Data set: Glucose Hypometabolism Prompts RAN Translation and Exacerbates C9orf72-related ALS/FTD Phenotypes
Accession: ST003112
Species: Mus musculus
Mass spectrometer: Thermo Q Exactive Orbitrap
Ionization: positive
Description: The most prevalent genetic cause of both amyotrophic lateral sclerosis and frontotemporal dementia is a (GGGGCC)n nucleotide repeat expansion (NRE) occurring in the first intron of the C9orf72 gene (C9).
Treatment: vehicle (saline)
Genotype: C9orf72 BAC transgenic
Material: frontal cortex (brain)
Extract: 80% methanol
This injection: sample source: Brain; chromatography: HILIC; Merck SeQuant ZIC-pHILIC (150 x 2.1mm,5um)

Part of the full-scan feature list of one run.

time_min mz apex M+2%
10.51 133.060 6.9e6 -
10.51 118.061 5.9e6 -
10.53 132.101 8.3e5 -
10.55 227.113 1.9e7 -
10.55 76.039 2.0e6 -
10.55 123.055 1.7e6 -
10.55 309.128 1.0e6 -
10.55 210.087 5.3e5 -
10.57 233.112 8.7e5 -
10.57 266.123 7.6e5 -
10.57 315.157 6.1e5 -
10.59 216.063 2.9e7 1
10.59 130.159 1.6e6 -
10.59 118.086 1.3e6 -
10.59 198.052 1.1e6 -
10.59 144.982 9.7e5 47
10.61 87.044 2.4e6 -
10.61 238.044 1.5e6 -
10.61 431.118 1.1e6 -
10.61 132.101 8.6e5 -
10.65 104.070 3.4e7 -
10.65 261.144 1.1e7 1
10.65 399.143 6.6e6 4
10.69 156.076 2.7e7 -
10.69 106.050 1.1e7 1
10.69 159.076 1.9e6 -
10.69 223.118 1.8e6 -
10.69 224.102 5.4e5 -
10.71 241.129 5.9e7 1
10.71 176.103 8.4e6 -
10.71 163.132 4.8e6 -
10.71 242.126 7.9e5 -
10.71 252.107 5.1e5 -
10.71 452.216 4.7e5 -
10.73 110.071 9.7e5 -
10.75 426.046 2.1e6 -
10.75 424.194 1.2e6 -
10.75 637.133 5.7e5 -
10.75 340.027 4.9e5 -
10.77 262.050 2.3e7 3
10.77 83.060 3.1e6 -
10.77 559.157 2.6e6 5
10.79 591.101 1.6e6 8
10.79 136.061 1.5e6 -
10.79 395.160 9.2e5 -
10.79 263.049 7.2e5 -
10.81 184.073 5.5e8 1
10.81 367.138 1.8e7 2
10.81 531.135 1.8e7 4
10.81 185.070 1.8e6 15
10.81 427.105 1.1e6 -
10.81 124.999 9.7e5 -
10.81 166.026 5.1e5 -
10.83 695.131 9.5e5 -
10.85 348.069 6.4e7 2
10.85 184.064 3.6e6 -
10.85 206.055 1.2e6 -
10.85 370.051 6.5e5 -
10.91 288.074 1.6e6 -
10.91 270.063 6.6e5 -
10.91 86.060 6.3e5 -
10.91 251.069 5.6e5 -
10.93 232.128 9.8e6 1
10.93 81.045 8.0e5 -
10.93 655.152 5.4e5 -
10.95 114.066 3.5e6 -
10.95 491.156 2.1e6 -
10.97 137.071 6.8e5 -
11.01 615.173 2.9e6 9
11.01 132.102 8.1e5 -
11.03 308.090 1.5e8 4
11.03 179.048 1.1e6 -
11.03 233.058 6.5e5 -
11.03 519.178 6.0e5 -
11.07 637.155 5.2e5 -
11.09 149.063 9.7e6 -
11.09 171.076 2.3e6 -
11.09 102.055 1.9e6 -
11.09 130.159 1.5e6 -
11.11 163.132 4.8e6 -
11.11 84.044 2.0e6 -
11.11 245.112 2.0e6 -
11.13 330.072 4.2e6 5
11.15 118.086 1.1e6 -
11.15 346.046 6.6e5 6
11.17 148.055 4.9e6 -
11.17 114.066 3.3e6 -
11.17 148.051 1.7e6 -
11.17 189.086 8.8e5 -
11.17 148.048 7.2e5 -
11.17 130.044 4.9e5 -
11.19 171.076 8.8e6 -
11.19 149.057 3.1e6 -
11.21 148.060 8.0e8 1
11.21 130.050 8.7e7 1
11.21 102.055 1.1e7 -
11.21 84.044 6.9e6 -
11.21 131.053 4.3e6 -
11.21 131.034 9.3e5 -
11.25 84.044 6.1e6 -
11.25 148.068 1.8e6 -
11.25 295.113 5.1e5 -
11.25 130.054 4.8e5 -
11.27 489.113 3.7e6 4
11.31 304.113 9.5e5 -
11.31 144.982 7.8e5 -
11.33 132.076 9.8e6 -
11.33 162.076 8.9e6 -
11.33 144.065 1.0e6 -
11.33 768.120 5.4e5 -
11.35 104.070 3.3e6 -
11.35 137.071 3.1e6 -
11.35 158.154 9.8e5 -
11.37 116.034 2.1e6 -
11.38 144.065 8.1e5 -
11.40 132.102 8.5e5 -
11.40 74.024 8.3e5 -
11.42 116.034 4.3e6 -
11.42 157.060 1.5e6 -
11.44 134.044 7.3e7 1
11.44 276.118 3.4e7 1
11.44 88.039 4.3e6 -
11.44 175.071 1.9e6 -
11.44 298.100 6.9e5 -
11.44 234.146 5.0e5 -
11.46 233.149 5.7e7 1
11.46 144.102 3.8e6 -
11.48 231.097 2.9e6 2
11.48 249.063 7.3e5 -
11.48 148.079 5.3e5 -
11.50 104.070 3.1e6 -
11.50 135.048 2.8e6 -
11.50 130.159 1.7e6 -
11.50 123.055 1.3e6 -
11.52 83.060 2.8e6 -
11.54 205.081 2.4e6 -
11.54 214.090 6.1e5 -
11.56 256.092 2.6e6 -
11.56 219.133 9.3e5 -
11.56 470.143 9.0e5 -
11.56 275.052 4.7e5 -
11.58 260.196 6.1e6 1
11.58 295.149 1.9e6 -
11.58 212.052 1.5e6 -
11.58 234.076 1.1e6 -
11.58 213.098 9.4e5 -
11.60 142.026 6.1e7 1
11.60 283.044 7.8e6 1
11.60 190.070 2.5e6 -
11.60 424.063 1.6e6 4
11.60 144.982 9.0e5 -
11.60 353.113 8.3e5 -
11.60 164.008 7.7e5 -
11.60 565.082 5.3e5 -
11.62 143.029 1.4e6 -
11.64 277.138 1.3e6 -
11.64 271.103 9.2e5 -
11.66 212.094 1.4e7 -
11.70 220.081 3.0e6 -
11.70 268.103 5.4e5 -
11.72 384.114 4.6e6 2
11.72 310.112 1.9e6 -
11.72 140.010 1.1e6 -
11.74 314.039 9.0e5 -
11.74 280.102 5.3e5 -
11.74 176.066 5.0e5 -
11.76 173.021 6.7e6 1
11.76 98.984 5.9e5 -
11.76 231.026 4.7e5 -
11.78 190.047 6.2e5 -
11.80 247.128 8.4e5 -
11.80 81.045 8.2e5 -
11.84 104.070 3.0e6 -
11.84 235.092 1.3e6 -
11.84 105.042 1.2e6 -
11.84 195.002 8.6e5 -
11.90 158.044 5.2e6 1
11.90 223.074 1.4e6 5
11.90 88.039 8.4e5 -
11.90 116.034 8.1e5 -
11.90 205.081 7.8e5 -
11.90 220.003 6.9e5 -
11.90 120.065 5.9e5 -
11.90 135.048 5.9e5 -
11.92 198.037 5.3e7 1
11.92 176.055 3.0e7 1
11.92 373.084 3.2e6 3
11.92 239.063 2.6e6 -
11.92 214.011 2.3e6 7
11.92 171.112 2.3e6 -
11.92 105.042 2.0e6 -
11.92 351.102 6.8e5 -
11.94 242.641 1.0e6 -
11.98 325.042 8.7e5 -
11.98 191.066 5.6e5 -
12.06 233.113 5.6e6 1
12.06 428.035 4.0e6 3
12.06 104.070 2.9e6 -
12.06 130.159 1.6e6 -
12.10 262.103 6.3e5 -
